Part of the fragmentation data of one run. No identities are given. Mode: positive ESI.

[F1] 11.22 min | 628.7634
peaks:
  628.7609: 100.0
  629.0936: 77.7
  628.3998: 17.3
  628.0855: 5.3

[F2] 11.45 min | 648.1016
peaks:
  648.1053: 100.0
  337.1057: 6.0
  438.2898: 5.8
  632.0911: 4.6
  533.3251: 4.6
  621.4108: 4.5

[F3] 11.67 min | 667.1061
peaks:
  667.1072: 100.0
  475.2862: 7.5
  417.2496: 5.9
  438.2937: 5.6
  651.7836: 5.6
  652.1049: 4.9
  651.4506: 4.2

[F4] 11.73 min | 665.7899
peaks:
  651.7792: 100.0
  380.2481: 77.3
  652.1022: 76.5
  651.4402: 73.1
  136.0618: 71.4
  452.2891: 71.4
  417.2501: 63.9

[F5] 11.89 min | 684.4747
peaks:
  670.7825: 100.0
  591.3692: 66.0
  452.2863: 62.9
  671.1164: 51.6
  200.1207: 51.0
  568.3724: 45.4
  423.2629: 43.8

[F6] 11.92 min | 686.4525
peaks:
  686.4487: 100.0
  670.7869: 8.1
  452.2832: 8.0
  475.2890: 8.0
  671.1172: 7.5
  671.4542: 6.9
  533.3286: 6.6
  683.4346: 6.4
  591.3605: 5.8
  394.7527: 5.7
  394.2366: 4.5
  423.2673: 4.4
  510.3507: 4.3
  135.0056: 4.1
  476.2907: 4.1
  423.7607: 4.1
  539.3533: 3.8
  87.0457: 3.8
  667.0984: 3.6
  417.2413: 3.5
  649.4132: 3.5

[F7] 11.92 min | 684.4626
peaks:
  417.2490: 100.0
  481.8173: 97.4
  670.7841: 84.9
  452.2820: 82.9
  591.3666: 82.2
  87.0460: 73.0
  671.4546: 69.7
  394.2451: 67.8
  533.3307: 65.1
  394.7454: 58.5
  423.2721: 57.2
  649.4088: 54.0
  356.2259: 52.6
  475.2897: 52.0

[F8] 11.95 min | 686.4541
peaks:
  686.4517: 100.0
  671.4404: 6.9
  671.1099: 5.5
  683.4431: 5.1
  533.3262: 4.1
  559.5123: 3.9
  670.7796: 3.7
  135.0033: 3.6
  481.3024: 3.5

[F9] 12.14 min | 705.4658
peaks:
  705.4670: 100.0
  394.2473: 6.9
  690.1284: 6.5
  690.8036: 6.4
  539.3356: 6.2
  690.4658: 5.4
  423.2520: 5.1
  475.2719: 5.1

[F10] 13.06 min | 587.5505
peaks:
  587.5492: 100.0
  475.9954: 1.9

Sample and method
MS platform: maXis
Method: C18 RP-UHPLC positive maXis
Run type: blank
Title: GFOP - Food - Plate16 fruit/veg
Tags: Global FoodOmics, GFOP, food, fruit, vegetable, metabolome
